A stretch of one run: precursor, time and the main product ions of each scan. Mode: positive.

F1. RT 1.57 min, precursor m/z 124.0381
mzs: [124.0373, 84.9594, 113.9641, 99.0221, 79.0201, 80.0508, 90.9488]
intensities: [100, 18, 12, 9, 6, 6, 5]

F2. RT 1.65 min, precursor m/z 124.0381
mzs: [124.0395, 124.0849, 123.0555]
intensities: [100, 11, 10]

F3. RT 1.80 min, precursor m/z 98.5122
mzs: [98.5136, 96.0099, 87.0039]
intensities: [100, 29, 12]

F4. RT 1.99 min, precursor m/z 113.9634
mzs: [113.9616, 90.9491, 104.0210]
intensities: [100, 64, 27]

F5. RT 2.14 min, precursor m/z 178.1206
mzs: [178.1198, 167.0226, 119.0492, 168.8262, 133.9848, 91.0552, 155.9707, 161.0037, 136.9372, 102.9521, 118.9959]
intensities: [100, 13, 11, 8, 7, 5, 5, 5, 4, 3, 3]

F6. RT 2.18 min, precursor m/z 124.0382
mzs: [124.0363, 97.0257, 112.0268, 83.0646, 113.9690]
intensities: [100, 9, 7, 6, 5]

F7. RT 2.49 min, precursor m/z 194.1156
mzs: [194.1137, 135.0434, 166.9871, 149.0557, 162.0060, 171.9881, 147.9566, 170.9700, 159.0037, 192.1075, 164.9859, 89.0621]
intensities: [100, 36, 15, 12, 11, 10, 8, 7, 7, 6, 6, 5]

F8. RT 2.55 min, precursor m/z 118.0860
mzs: [118.0855, 118.0614, 116.9702, 117.0725]
intensities: [100, 8, 5, 5]

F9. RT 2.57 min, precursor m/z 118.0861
mzs: [118.0849, 98.0219]
intensities: [100, 11]

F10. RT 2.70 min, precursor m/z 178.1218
mzs: [178.1244, 119.0477, 76.9304, 149.0090, 155.9715, 114.9668, 167.0196, 81.0688, 152.9911, 158.9526, 132.0021]
intensities: [100, 18, 10, 10, 8, 8, 8, 7, 6, 6, 5]

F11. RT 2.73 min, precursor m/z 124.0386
mzs: [124.0386, 123.0537, 124.0888, 123.1134, 124.1463]
intensities: [100, 17, 17, 4, 3]

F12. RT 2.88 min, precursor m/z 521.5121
mzs: [498.4914, 503.2999, 499.0130, 248.1254, 338.2005, 480.0831, 507.5045, 494.6005, 131.0018, 262.8284, 376.1065, 421.2027, 516.4814, 479.1507, 240.0990, 349.8023, 378.0522, 388.0827]
intensities: [100, 43, 41, 36, 34, 34, 34, 33, 30, 29, 29, 28, 28, 27, 26, 26, 26, 26]

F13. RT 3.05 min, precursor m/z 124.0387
mzs: [124.0367, 80.0513, 100.9430, 105.9334]
intensities: [100, 6, 6, 4]

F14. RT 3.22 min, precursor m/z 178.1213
mzs: [178.1202, 119.0499, 130.9856, 167.0190, 102.9692, 91.0539, 174.9757]
intensities: [100, 29, 10, 8, 8, 7, 7]

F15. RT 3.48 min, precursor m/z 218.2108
mzs: [218.2104, 195.0221, 203.1094, 149.0134, 176.0427, 164.9874, 187.0353, 177.0069, 193.0170, 79.0563, 141.1293, 167.0184, 132.9697, 197.0131, 203.9923, 193.9565, 131.0025]
intensities: [100, 24, 20, 17, 15, 13, 13, 12, 9, 8, 8, 8, 7, 7, 7, 7, 6]

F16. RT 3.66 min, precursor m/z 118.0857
mzs: [118.0865, 104.9519]
intensities: [100, 5]

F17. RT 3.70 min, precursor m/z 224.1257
mzs: [224.1278, 150.0903, 128.9925, 182.9488, 128.9419, 203.0659, 110.1062, 131.9732, 183.0750, 195.0148, 206.1934, 157.9726, 222.1159, 191.1278, 187.0256, 182.9843, 186.0155, 206.9632]
intensities: [100, 10, 8, 7, 7, 7, 6, 5, 5, 5, 5, 5, 5, 5, 4, 4, 4, 3]

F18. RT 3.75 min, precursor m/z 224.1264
mzs: [224.1283, 195.0887, 177.1127, 211.1393, 93.0715, 152.1073, 182.9522, 181.0114, 195.0138, 219.0223, 140.9994]
intensities: [100, 15, 13, 12, 11, 11, 10, 9, 9, 9, 7]

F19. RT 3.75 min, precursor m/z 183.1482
mzs: [156.1388, 183.1468, 159.9681, 141.9556, 131.9748, 113.9632, 160.9712, 122.0435, 81.0694, 157.1378, 177.9744, 160.0601, 178.9952, 161.0990, 176.9820, 90.9469, 149.0116, 158.9685]
intensities: [100, 59, 44, 25, 19, 14, 11, 10, 9, 8, 8, 8, 7, 6, 6, 6, 6, 6]

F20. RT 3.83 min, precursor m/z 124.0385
mzs: [124.0384, 99.9497]
intensities: [100, 4]

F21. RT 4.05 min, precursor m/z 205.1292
mzs: [205.1268, 178.1202, 121.0007, 95.1206, 124.0453, 188.9484, 169.0487, 193.0033, 163.0029, 198.9855, 181.0334, 192.9228]
intensities: [100, 22, 11, 11, 10, 10, 8, 8, 8, 7, 6, 5]

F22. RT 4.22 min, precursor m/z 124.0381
mzs: [124.0391, 124.0868, 123.0570, 123.9107, 124.0705]
intensities: [100, 32, 18, 13, 5]

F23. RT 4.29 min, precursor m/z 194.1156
mzs: [194.1147, 135.1157, 134.9717, 146.9798, 135.0456, 153.0744, 152.9506, 184.9826]
intensities: [100, 11, 10, 9, 8, 8, 7, 4]

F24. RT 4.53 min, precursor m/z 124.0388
mzs: [124.0380, 84.9587]
intensities: [100, 4]

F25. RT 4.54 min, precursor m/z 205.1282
mzs: [205.1289, 140.9984, 179.1326, 182.9940, 171.0863, 196.0115, 130.9988, 187.1134, 200.9230, 179.0146]
intensities: [100, 14, 13, 9, 9, 9, 8, 7, 6, 5]

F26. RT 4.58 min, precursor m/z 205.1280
mzs: [205.1278, 178.1193, 122.9692, 159.0025, 174.9743, 163.0023, 190.0164, 150.9709, 113.0208]
intensities: [100, 22, 15, 15, 14, 12, 12, 6, 5]

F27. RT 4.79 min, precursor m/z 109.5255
mzs: [87.0076, 96.0103, 86.0066, 88.0046, 106.0177, 100.9500]
intensities: [100, 66, 35, 33, 31, 24]

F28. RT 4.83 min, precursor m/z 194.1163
mzs: [194.1145, 135.0430, 172.9724, 180.1838, 121.0320, 107.9307, 149.0147, 131.0083, 177.0569, 169.9403, 107.0720, 137.0269]
intensities: [100, 60, 23, 15, 13, 13, 11, 10, 10, 9, 7, 5]

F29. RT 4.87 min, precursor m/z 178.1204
mzs: [178.1200, 119.0497, 155.0279, 162.9963, 141.0311, 168.0163, 167.0211, 139.9217, 154.9420, 146.9587, 131.0059, 152.9715, 150.0147, 155.9679, 118.9966]
intensities: [100, 22, 19, 16, 16, 15, 13, 11, 11, 10, 9, 9, 8, 7, 5]

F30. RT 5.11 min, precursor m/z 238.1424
mzs: [238.1403, 178.1189, 130.9992, 195.0251, 159.0018, 196.0051, 140.9963, 174.8973, 178.9994, 212.1365, 172.0108, 136.1082, 178.0757, 155.0336, 128.9622, 122.0927]
intensities: [100, 34, 12, 12, 11, 11, 10, 10, 10, 10, 9, 8, 8, 7, 7, 6]

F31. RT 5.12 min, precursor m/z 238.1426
mzs: [238.1418, 178.1194, 195.0272, 137.0883, 154.9340, 220.0107, 130.9984, 156.8903, 175.0586, 227.9393, 161.0899, 115.0368, 119.0843, 146.9190, 179.1209]
intensities: [100, 33, 5, 5, 5, 4, 4, 4, 4, 4, 3, 3, 3, 2, 2]

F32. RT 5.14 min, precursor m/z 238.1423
mzs: [238.1411, 178.1199, 194.9796, 136.1225, 179.1217, 116.0022, 205.0324, 125.0362, 195.0095, 177.0088, 193.0348, 193.9699, 207.1285, 216.9980, 122.0668, 217.1616, 148.0732, 162.0909]
intensities: [100, 35, 13, 10, 10, 7, 7, 6, 6, 6, 6, 6, 5, 5, 5, 5, 5, 5]

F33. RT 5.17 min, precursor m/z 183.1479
mzs: [156.1393, 183.1456, 141.9561, 159.9700, 146.0065, 161.1039, 180.8170, 164.9389, 158.0675, 128.0213, 113.9653, 125.1403, 152.0177, 174.9849, 131.0014, 97.9711, 157.1383, 146.1912]
intensities: [100, 30, 30, 19, 15, 12, 12, 11, 11, 10, 9, 9, 8, 7, 7, 6, 5, 4]

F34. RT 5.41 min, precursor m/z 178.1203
mzs: [178.1217, 149.0117, 119.0500, 167.0209, 166.0620, 157.0120, 131.0026, 124.1094, 150.0157, 160.1126]
intensities: [100, 27, 16, 16, 10, 9, 8, 8, 8, 6]

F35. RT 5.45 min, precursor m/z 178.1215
mzs: [178.1202, 119.0465, 91.0612, 132.0055, 149.0086, 166.0524, 130.0497, 173.9782, 156.0278, 167.0129, 172.9259]
intensities: [100, 16, 13, 12, 11, 10, 9, 7, 7, 7, 6]

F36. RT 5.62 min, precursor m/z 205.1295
mzs: [205.1298, 180.0685, 140.0297, 178.1181, 175.0866, 174.0517, 149.1304, 188.0714, 181.0100]
intensities: [100, 20, 16, 16, 13, 12, 10, 9, 7]

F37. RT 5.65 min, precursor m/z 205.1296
mzs: [205.1308, 178.1177, 187.0031, 200.9483, 165.9664, 197.0333, 126.0232, 183.0012, 119.9643]
intensities: [100, 22, 14, 13, 12, 10, 9, 6, 5]

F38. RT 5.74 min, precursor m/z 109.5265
mzs: [98.5121, 87.0050, 97.5171, 106.5326, 107.5166, 98.4910, 86.9840, 87.0685, 98.4251, 100.6597]
intensities: [100, 22, 14, 8, 7, 6, 4, 3, 3, 3]

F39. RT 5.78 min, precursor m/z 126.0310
mzs: [84.9607, 120.9825, 106.0048, 124.0287, 120.0236, 84.0450]
intensities: [100, 21, 15, 14, 12, 7]

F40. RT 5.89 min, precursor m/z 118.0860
mzs: [118.0862, 107.0211]
intensities: [100, 9]

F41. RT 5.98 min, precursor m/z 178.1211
mzs: [178.1251, 149.0054, 74.9295, 91.0506, 119.0465, 167.0189, 113.0704, 168.0233, 131.0045, 119.0011, 155.0326]
intensities: [100, 11, 10, 10, 9, 8, 7, 7, 6, 5, 5]

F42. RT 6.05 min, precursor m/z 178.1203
mzs: [178.1205, 167.0224, 149.0117, 120.0539, 159.0063, 118.9940, 115.9752]
intensities: [100, 23, 13, 6, 6, 6, 4]

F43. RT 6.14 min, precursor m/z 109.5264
mzs: [87.0058, 96.0091, 107.0199, 78.0001]
intensities: [100, 68, 33, 17]

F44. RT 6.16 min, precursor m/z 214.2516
mzs: [185.9918, 196.1303, 115.0755, 165.0427, 190.9600, 143.9975, 172.9456, 84.9614, 158.9284, 195.1823, 108.0437, 167.9476, 203.0942]
intensities: [100, 91, 85, 85, 74, 71, 65, 59, 59, 59, 56, 38, 35]

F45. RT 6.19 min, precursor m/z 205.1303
mzs: [205.1290, 179.1294, 180.9835, 183.9973, 126.0527]
intensities: [100, 15, 15, 12, 11]

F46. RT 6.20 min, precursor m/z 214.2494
mzs: [214.2531, 131.9277, 162.0042, 125.9879, 149.9409, 172.9568, 149.0052, 163.0032, 174.9564, 84.9609, 155.1110, 132.9003, 161.0716, 212.0317]
intensities: [100, 37, 19, 17, 13, 13, 11, 10, 10, 9, 9, 7, 7, 5]

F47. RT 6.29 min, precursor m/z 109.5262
mzs: [96.0102, 87.0066, 98.0202, 93.0243, 96.1193, 77.9985, 97.0098]
intensities: [100, 39, 30, 25, 25, 21, 13]

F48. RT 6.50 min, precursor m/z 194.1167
mzs: [194.1148, 135.0425, 167.0692, 175.2182, 130.9991, 135.0195, 167.0185, 158.0144, 116.9579, 191.0255, 166.0128, 190.9630, 192.0197, 159.0091, 171.0678, 171.9699]
intensities: [100, 32, 21, 15, 14, 12, 12, 12, 10, 10, 10, 9, 9, 8, 7, 5]

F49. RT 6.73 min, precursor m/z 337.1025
mzs: [337.1031, 290.9632, 266.1039, 330.8692, 299.1266, 331.2143, 321.1646, 335.2206, 185.0088, 321.2135, 212.1020, 254.8638, 264.9491, 264.0783, 248.9774, 313.0634, 222.9377, 319.1962]
intensities: [100, 11, 11, 11, 10, 9, 9, 9, 8, 8, 8, 8, 8, 7, 7, 7, 6, 6]

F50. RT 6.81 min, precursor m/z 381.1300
mzs: [381.1270, 379.2819, 359.2530, 253.1539, 348.0492, 329.1966, 282.9424, 309.1690, 349.1178, 362.2029, 379.1605, 337.1808, 237.8362, 329.1024, 178.0364, 327.1545, 379.2250, 99.9907]
intensities: [100, 14, 11, 11, 9, 6, 6, 6, 6, 6, 5, 5, 5, 5, 5, 5, 5, 3]

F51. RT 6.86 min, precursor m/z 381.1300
mzs: [381.1286, 379.2996, 356.1906, 301.0758, 328.0445, 338.0318, 146.9588, 331.2217, 344.1129, 122.1022, 319.2663, 324.9871, 254.9461, 83.0900, 285.0008, 313.1909, 340.9024, 358.9418]
intensities: [100, 22, 19, 17, 17, 15, 12, 12, 12, 11, 11, 11, 11, 10, 10, 10, 10, 10]

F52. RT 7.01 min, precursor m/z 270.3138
mzs: [270.3173, 196.9800, 233.0496, 92.0276, 194.9910, 249.9970, 123.0782, 181.0349, 268.2552, 175.0237]
intensities: [100, 13, 11, 9, 8, 6, 5, 5, 4, 3]

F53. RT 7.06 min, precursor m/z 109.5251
mzs: [87.0055, 96.0120, 86.0083, 88.0050, 84.0148]
intensities: [100, 69, 35, 33, 21]

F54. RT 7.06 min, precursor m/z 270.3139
mzs: [270.3129, 178.9660, 202.9960, 185.9988, 131.0045, 246.9761, 149.0119, 177.0089, 144.0802, 233.0415]
intensities: [100, 14, 10, 9, 8, 7, 6, 6, 5, 4]

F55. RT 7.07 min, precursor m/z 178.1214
mzs: [178.1201, 149.0120, 134.0320, 131.0029, 167.0208, 153.0109, 166.0849, 97.9929, 112.9892, 157.0659, 135.9243]
intensities: [100, 20, 13, 12, 10, 10, 9, 9, 8, 6, 5]

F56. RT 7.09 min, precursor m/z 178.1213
mzs: [178.1201, 149.0144, 119.0488, 167.0192, 95.0829]
intensities: [100, 8, 7, 6, 5]

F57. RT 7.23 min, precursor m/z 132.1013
mzs: [132.1002, 86.0966, 122.0219, 112.0290, 113.9655]
intensities: [100, 94, 13, 8, 5]

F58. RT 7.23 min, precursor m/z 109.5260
mzs: [96.0104, 87.0051, 97.0126, 106.0180, 86.0066, 82.9973]
intensities: [100, 99, 47, 43, 34, 24]

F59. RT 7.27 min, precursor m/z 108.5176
mzs: [96.0089, 87.0059, 99.0051, 104.0349, 95.0125, 97.0081]
intensities: [100, 61, 49, 46, 35, 33]

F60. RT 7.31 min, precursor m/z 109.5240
mzs: [96.0118, 87.0069, 97.0091, 98.0146]
intensities: [100, 87, 85, 51]

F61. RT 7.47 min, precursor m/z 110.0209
mzs: [96.0100, 87.0018, 108.0193, 110.0188, 86.0101, 78.0021, 98.0134]
intensities: [100, 87, 48, 46, 44, 43, 36]

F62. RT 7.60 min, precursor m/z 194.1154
mzs: [135.0447, 170.9411, 126.0662, 152.9491, 185.0172, 127.0066, 135.0215, 102.9639, 124.9872]
intensities: [100, 49, 42, 36, 36, 25, 25, 21, 12]

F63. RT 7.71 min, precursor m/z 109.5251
mzs: [87.0051, 96.0077, 104.0334, 88.0041, 98.9409]
intensities: [100, 27, 23, 21, 17]

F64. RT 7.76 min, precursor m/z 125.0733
mzs: [115.9661, 88.0250, 84.9589, 117.0627, 106.0674, 107.0589]
intensities: [100, 84, 80, 76, 72, 68]

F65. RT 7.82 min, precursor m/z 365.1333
mzs: [365.1328, 339.2199, 363.2469, 343.0188, 294.8781, 351.7709, 86.1056, 340.2143, 269.3274, 226.9240, 334.8369, 351.2307, 362.3030, 171.0885, 336.8748, 359.2460, 362.0600, 187.0245]
intensities: [100, 31, 14, 12, 10, 10, 9, 9, 9, 8, 8, 8, 7, 7, 7, 6, 6, 6]

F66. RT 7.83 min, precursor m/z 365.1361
mzs: [365.1331, 334.0886, 169.8945, 322.0086, 337.2121, 188.9986, 357.2316, 273.0773, 363.2099, 287.9458, 319.1909, 212.9685, 321.2430, 130.0603, 177.0320, 181.9089, 233.0512, 299.1899]
intensities: [100, 7, 5, 5, 5, 4, 4, 4, 4, 4, 4, 4, 4, 4, 4, 4, 4, 4]

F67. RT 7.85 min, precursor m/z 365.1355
mzs: [365.1373, 350.9246, 276.1339, 258.9960, 313.2175, 235.1543, 253.0223, 319.1980, 276.8989, 232.9664, 288.9953, 187.9621, 323.0066, 324.9325, 358.2308, 317.1895, 321.2013, 363.2372]
intensities: [100, 11, 10, 9, 9, 8, 8, 8, 8, 7, 7, 7, 7, 7, 7, 6, 6, 6]

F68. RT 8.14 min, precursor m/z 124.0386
mzs: [124.0389, 84.9611]
intensities: [100, 6]

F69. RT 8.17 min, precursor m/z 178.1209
mzs: [178.1201, 119.0500, 140.9911, 149.0092, 156.0533, 97.9809, 120.0529, 167.0146, 116.9956]
intensities: [100, 20, 17, 16, 11, 10, 9, 8, 7]

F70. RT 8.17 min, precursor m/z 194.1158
mzs: [194.1133, 135.0453, 170.9833, 169.9872, 106.0303, 110.0713, 80.9444, 134.9914, 120.0810, 176.9747, 148.0825, 169.9479, 152.1181]
intensities: [100, 28, 11, 11, 10, 10, 9, 9, 8, 8, 8, 7, 5]

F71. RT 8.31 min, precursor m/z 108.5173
mzs: [87.0048, 105.0151, 93.0214, 96.0113, 86.0067, 102.9200]
intensities: [100, 83, 73, 68, 55, 35]

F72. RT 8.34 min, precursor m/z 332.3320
mzs: [332.3351, 303.9457, 310.9356, 158.9930, 299.1063, 311.1483, 326.0029, 252.9265, 309.8884, 329.1826, 246.9163, 323.9663, 330.2012, 91.0554, 262.9268]
intensities: [100, 17, 13, 12, 11, 10, 9, 9, 8, 8, 8, 8, 8, 7, 6]

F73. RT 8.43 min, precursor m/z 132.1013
mzs: [86.0968, 132.1000, 113.9657, 88.9169, 90.9035]
intensities: [100, 79, 5, 3, 3]

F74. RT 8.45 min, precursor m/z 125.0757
mzs: [84.9597, 78.0363]
intensities: [100, 34]

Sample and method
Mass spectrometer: maXis
This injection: run type: blank
Title: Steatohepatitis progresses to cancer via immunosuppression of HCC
